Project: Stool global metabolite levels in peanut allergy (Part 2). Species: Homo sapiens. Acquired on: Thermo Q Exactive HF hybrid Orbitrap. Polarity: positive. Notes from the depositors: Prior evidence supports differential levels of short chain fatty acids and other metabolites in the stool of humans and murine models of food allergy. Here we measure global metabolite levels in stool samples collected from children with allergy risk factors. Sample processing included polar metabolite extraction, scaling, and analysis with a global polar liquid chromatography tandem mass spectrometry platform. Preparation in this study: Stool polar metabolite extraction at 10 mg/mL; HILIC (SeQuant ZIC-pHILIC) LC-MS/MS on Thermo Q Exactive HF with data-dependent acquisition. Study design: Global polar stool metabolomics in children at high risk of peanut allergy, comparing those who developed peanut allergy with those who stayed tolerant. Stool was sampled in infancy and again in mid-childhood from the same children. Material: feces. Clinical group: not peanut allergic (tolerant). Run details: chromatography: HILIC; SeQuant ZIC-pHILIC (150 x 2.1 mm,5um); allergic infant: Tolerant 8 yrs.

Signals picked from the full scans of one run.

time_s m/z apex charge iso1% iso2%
735 232.082 1.6e5 - - -
735 214.091 1.4e5 - - -
735 190.119 1.3e5 - - -
735 288.070 1.1e5 - - -
737 113.071 5.5e5 - - -
737 177.100 3.3e5 - - -
737 180.087 2.6e5 - - -
737 222.134 2.1e5 1 19 -
737 152.129 1.3e5 - - -
737 285.154 1.2e5 - - -
737 70.066 1.1e5 - - -
738 160.134 4.7e5 - - -
738 116.071 2.5e5 - - -
738 232.081 1.3e5 - - -
738 272.173 1.1e5 - - -
740 246.109 2.8e5 - - -
740 259.094 1.2e5 - - -
740 165.055 1.2e5 - - -
741 275.161 1.6e5 - - -
741 208.117 1.2e5 - - -
742 248.160 1.9e5 - - -
744 208.119 1.9e5 - - -
744 245.112 1.3e5 - - -
744 259.091 1.3e5 - - -
744 242.126 1.2e5 - - -
744 189.099 1.1e5 - - -
744 224.112 1.1e5 - - -
745 320.147 2.1e5 - - -
745 275.159 1.8e5 - - -
745 146.981 1.6e5 - - -
745 294.151 1.5e5 - - -
745 247.130 1.4e5 - - -
745 167.951 1.3e5 - - -
745 242.123 1.2e5 - - -
745 275.136 1.2e5 - - -
745 272.170 1.1e5 - - -
746 399.142 3.0e5 - - -
746 201.160 1.8e5 - - -
746 206.103 1.7e5 - - -
746 164.054 1.3e5 - - -
746 168.051 1.2e5 - - -
746 247.128 1.1e5 - - -
746 86.097 1.1e5 - - -
748 102.128 3.7e5 - - -
748 117.045 1.1e5 - - -
749 246.156 6.5e5 1 9 -
749 169.027 4.4e5 - - -
749 247.004 2.6e5 - - -
749 399.147 2.3e5 - - -
749 191.155 2.1e5 - - -
749 285.145 1.9e5 - - -
749 107.061 1.9e5 - - -
749 320.144 1.8e5 - - -
749 182.102 1.4e5 - - -
749 382.156 1.4e5 - - -
749 122.023 1.3e5 - - -
749 105.021 1.2e5 - - -
749 281.151 1.2e5 - - -
749 136.097 1.1e5 - - -
751 247.002 3.0e5 - - -
751 135.056 2.7e5 - - -
751 167.513 2.0e5 - - -
751 289.031 1.7e5 - - -
751 168.548 1.7e5 - - -
751 366.107 1.4e5 1 19 -
751 182.024 1.3e5 - - -
751 382.160 1.1e5 - - -
751 168.546 1.1e5 - - -
751 122.024 1.1e5 - - -
751 241.083 1.1e5 - - -
752 205.101 2.3e5 - - -
752 165.088 1.5e5 - - -
753 112.040 3.5e5 - - -
753 171.149 3.4e5 - - -
753 241.118 3.1e5 - - -
753 190.108 1.5e5 - - -
753 281.148 1.4e5 - - -
753 185.103 1.3e5 - - -
753 171.037 1.2e5 - - -
753 137.984 1.1e5 - - -
753 224.114 1.0e5 - - -
754 234.078 2.6e5 - - -
754 146.118 1.9e5 - - -
754 130.087 1.9e5 - - -
754 101.060 1.4e5 - - -
754 150.018 1.4e5 - - -
754 167.950 1.3e5 - - -
754 176.092 1.3e5 - - -
754 326.115 1.1e5 - - -
756 187.144 6.1e5 - - -
756 300.343 3.3e5 - - -
756 142.159 1.8e5 - - -
756 120.066 1.6e5 - - -
756 161.092 1.6e5 - - -
756 90.092 1.2e5 - - -
757 316.157 2.8e5 1 16 -
758 244.166 2.1e5 - - -
758 194.084 1.3e5 - - -
758 201.160 1.2e5 - - -
758 279.205 1.2e5 - - -
